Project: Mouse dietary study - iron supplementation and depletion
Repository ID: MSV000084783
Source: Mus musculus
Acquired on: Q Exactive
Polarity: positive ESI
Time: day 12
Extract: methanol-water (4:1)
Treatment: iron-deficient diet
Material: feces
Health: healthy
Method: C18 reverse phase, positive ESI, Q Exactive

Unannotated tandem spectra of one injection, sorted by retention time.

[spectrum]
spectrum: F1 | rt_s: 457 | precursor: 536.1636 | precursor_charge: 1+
Peak m/z & INTENSITY \\
91.058 & 98 \\
149.045 & 202 \\
167.056 & 229 \\
281.051 & 178 \\
283.031 & 63 \\
299.062 & 1000 \\
344.977 & 164 \\
359.028 & 84 \\
415.037 & 130 \\
503.107 & 62 \\

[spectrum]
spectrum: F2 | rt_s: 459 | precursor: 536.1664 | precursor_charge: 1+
Peak m/z & INTENSITY \\
91.058 & 104 \\
149.045 & 234 \\
167.056 & 232 \\
239.095 & 64 \\
281.051 & 221 \\
283.031 & 78 \\
299.062 & 1000 \\
344.977 & 156 \\
359.029 & 76 \\
415.037 & 125 \\

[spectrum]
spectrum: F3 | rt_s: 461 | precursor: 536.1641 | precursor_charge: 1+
Peak m/z & INTENSITY \\
91.058 & 117 \\
149.045 & 210 \\
167.056 & 264 \\
225.043 & 60 \\
281.051 & 182 \\
299.062 & 1000 \\
344.976 & 148 \\
359.029 & 82 \\
415.036 & 153 \\
503.110 & 68 \\

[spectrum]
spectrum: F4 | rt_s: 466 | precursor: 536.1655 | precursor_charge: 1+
Peak m/z & INTENSITY \\
91.058 & 97 \\
149.045 & 210 \\
167.056 & 243 \\
239.094 & 73 \\
281.051 & 181 \\
283.030 & 50 \\
299.062 & 1000 \\
344.977 & 154 \\
359.028 & 81 \\
415.037 & 123 \\

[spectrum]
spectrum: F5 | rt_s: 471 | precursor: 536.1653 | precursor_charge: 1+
Peak m/z & INTENSITY \\
91.058 & 92 \\
149.045 & 221 \\
167.055 & 248 \\
239.095 & 76 \\
281.051 & 209 \\
283.031 & 64 \\
299.062 & 1000 \\
344.976 & 154 \\
359.028 & 96 \\
415.036 & 129 \\

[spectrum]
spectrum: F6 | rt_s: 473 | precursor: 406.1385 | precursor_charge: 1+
Peak m/z & INTENSITY \\
149.045 & 292 \\
167.056 & 335 \\
223.064 & 1000 \\
225.043 & 846 \\
227.022 & 151 \\
281.051 & 121 \\
285.009 & 52 \\
297.082 & 128 \\
299.062 & 591 \\
355.070 & 62 \\

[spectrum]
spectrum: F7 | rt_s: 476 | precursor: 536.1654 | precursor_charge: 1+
Peak m/z & INTENSITY \\
91.058 & 91 \\
149.045 & 171 \\
167.056 & 225 \\
223.064 & 50 \\
239.095 & 85 \\
281.051 & 158 \\
299.062 & 1000 \\
344.977 & 137 \\
359.028 & 94 \\
415.037 & 134 \\

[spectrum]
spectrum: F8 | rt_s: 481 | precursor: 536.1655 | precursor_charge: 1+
Peak m/z & INTENSITY \\
91.058 & 105 \\
149.045 & 188 \\
167.056 & 241 \\
239.095 & 82 \\
281.052 & 193 \\
299.062 & 1000 \\
344.976 & 153 \\
359.030 & 94 \\
415.037 & 142 \\
503.110 & 74 \\

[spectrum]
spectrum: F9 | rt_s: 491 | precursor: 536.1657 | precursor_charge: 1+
Peak m/z & INTENSITY \\
91.058 & 91 \\
149.045 & 201 \\
167.055 & 269 \\
225.043 & 64 \\
281.051 & 213 \\
283.031 & 78 \\
299.062 & 1000 \\
344.976 & 170 \\
359.030 & 91 \\
415.037 & 134 \\

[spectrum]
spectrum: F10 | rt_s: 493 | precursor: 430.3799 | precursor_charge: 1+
Peak m/z & INTENSITY \\
136.089 & 41 \\
149.096 & 85 \\
163.112 & 41 \\
164.083 & 416 \\
165.091 & 963 \\
166.095 & 86 \\
205.122 & 159 \\
306.254 & 58 \\
306.289 & 50 \\
430.381 & 1000 \\

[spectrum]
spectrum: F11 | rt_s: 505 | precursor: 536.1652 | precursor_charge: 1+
Peak m/z & INTENSITY \\
91.058 & 139 \\
149.045 & 217 \\
167.056 & 284 \\
239.095 & 57 \\
281.051 & 234 \\
283.030 & 85 \\
299.062 & 1000 \\
344.976 & 162 \\
359.029 & 89 \\
415.036 & 146 \\

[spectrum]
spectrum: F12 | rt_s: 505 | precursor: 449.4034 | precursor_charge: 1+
Peak m/z & INTENSITY \\
83.086 & 50 \\
97.102 & 33 \\
111.117 & 38 \\
149.096 & 1000 \\
151.075 & 116 \\
175.112 & 46 \\
189.128 & 728 \\
191.107 & 40 \\
203.144 & 64 \\
413.379 & 64 \\
